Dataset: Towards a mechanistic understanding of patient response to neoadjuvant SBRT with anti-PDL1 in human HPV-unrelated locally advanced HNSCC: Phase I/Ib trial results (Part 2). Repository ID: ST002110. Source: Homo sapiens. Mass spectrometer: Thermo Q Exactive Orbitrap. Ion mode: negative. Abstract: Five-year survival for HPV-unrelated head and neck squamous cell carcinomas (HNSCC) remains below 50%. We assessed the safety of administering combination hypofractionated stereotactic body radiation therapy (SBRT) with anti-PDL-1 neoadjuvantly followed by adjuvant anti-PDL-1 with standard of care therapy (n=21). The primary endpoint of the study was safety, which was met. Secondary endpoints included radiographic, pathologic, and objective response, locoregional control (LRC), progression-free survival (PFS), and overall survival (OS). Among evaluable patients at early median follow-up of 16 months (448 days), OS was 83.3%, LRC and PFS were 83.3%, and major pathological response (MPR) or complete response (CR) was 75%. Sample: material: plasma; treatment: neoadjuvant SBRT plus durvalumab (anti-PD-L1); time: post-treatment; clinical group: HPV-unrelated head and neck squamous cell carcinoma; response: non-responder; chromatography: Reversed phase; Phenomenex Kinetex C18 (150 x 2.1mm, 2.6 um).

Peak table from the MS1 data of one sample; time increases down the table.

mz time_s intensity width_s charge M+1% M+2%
194.021 136 3.6e4 22 - - -
213.041 136 3.6e4 24 - - -
180.018 136 3.6e4 6 - - -
147.006 136 3.5e4 27 - - -
200.045 136 3.3e4 6 - - -
175.049 136 3.1e4 11 - - -
88.005 136 2.8e4 9 - - -
83.000 136 2.8e4 2 - - -
279.075 136 2.8e4 3 - - -
254.043 136 2.7e4 5 - - -
93.027 136 7.7e4 34 - - -
185.033 136 7.1e4 28 - - -
176.020 136 6.4e4 31 - - -
209.021 136 5.4e4 19 - - -
106.027 136 5.1e4 26 - - -
109.022 136 4.8e4 31 - - -
184.050 136 4.6e4 29 - - -
147.043 136 3.8e4 22 - - -
226.048 136 3.8e4 22 - - -
162.017 136 3.6e4 28 - - -
215.057 136 2.5e4 4 - - -
277.095 136 2.3e4 3 - - -
123.019 136 1.7e5 30 - - -
91.005 136 3.1e4 26 - - -
175.036 136 2.8e4 14 - - -
277.059 136 2.4e4 5 - - -
192.015 136 2.1e4 3 - - -
365.218 137 1.8e5 8 - - -
305.197 137 1.1e5 16 - - -
215.032 137 7.3e4 27 - - -
197.154 137 4.4e4 2 - - -
818.589 137 3.5e4 2 - - -
218.068 137 3.4e4 22 - - -
817.578 137 2.9e4 2 - - -
199.044 137 2.7e4 10 - - -
253.809 137 2.6e4 4 - - -
519.390 137 2.6e4 3 - - -
206.030 137 2.5e4 5 - - -
297.243 137 1.4e5 2 - - -
216.052 137 7.4e4 28 - - -
134.022 137 4.4e4 22 - - -
197.065 137 3.6e4 14 - - -
217.047 137 3.5e4 30 - - -
179.020 137 3.4e4 2 - - -
226.060 137 3.1e4 14 - - -
214.048 137 3.0e4 7 - - -
185.154 138 9.2e4 2 - - -
223.170 139 1.3e5 1 - - -
189.060 139 2.7e4 14 - - -
114.008 139 1.6e5 14 - - -
171.041 139 1.6e5 21 - - -
239.068 139 9.2e4 27 - - -
204.052 139 9.1e4 30 - - -
120.043 139 7.6e4 29 - - -
160.033 139 7.3e4 21 - - -
173.057 139 6.5e4 30 - - -
94.011 139 5.9e4 21 - - -
194.034 139 5.6e4 13 - - -
226.073 139 5.4e4 29 - - -
235.037 139 4.3e4 25 - - -
226.036 139 3.8e4 26 - - -
196.038 139 3.5e4 29 - - -
211.049 139 3.5e4 25 - - -
238.073 139 3.0e4 12 - - -
186.005 139 2.8e4 3 - - -
197.046 139 8.8e4 28 - - -
170.035 139 6.0e4 26 - - -
181.039 139 4.5e4 22 - - -
157.027 139 4.1e4 24 - - -
127.016 139 4.1e4 9 - - -
220.062 139 3.9e4 28 - - -
198.065 139 3.1e4 10 - - -
117.032 139 2.9e4 18 - - -
161.033 140 4.6e4 24 - - -
174.053 140 3.1e4 25 - - -
295.227 140 3.0e4 4 - - -
228.063 140 3.0e4 14 - - -
203.068 140 2.8e4 26 - - -
178.036 140 2.7e4 15 - - -
151.061 140 2.6e4 6 - - -
179.020 140 2.5e4 2 - - -
147.049 140 2.4e4 4 - - -
151.014 140 2.4e4 6 - - -
121.022 140 1.0e5 26 - - -
137.046 140 9.6e4 29 - - -
121.003 140 9.1e4 30 - - -
150.017 140 4.2e4 24 - - -
173.070 140 3.2e4 19 - - -
124.026 140 2.7e4 14 - - -
110.023 140 2.6e4 5 - - -
139.014 140 2.5e4 18 - - -
125.009 140 2.4e4 3 - - -
197.070 140 2.3e4 11 - - -
116.011 140 2.2e4 3 - - -
90.016 140 2.1e4 3 - - -
98.023 141 1.8e5 31 - - -
82.040 141 1.7e5 39 - - -
104.011 141 1.0e5 21 - - -
109.998 141 8.1e4 22 - - -
105.008 141 6.3e4 21 - - -
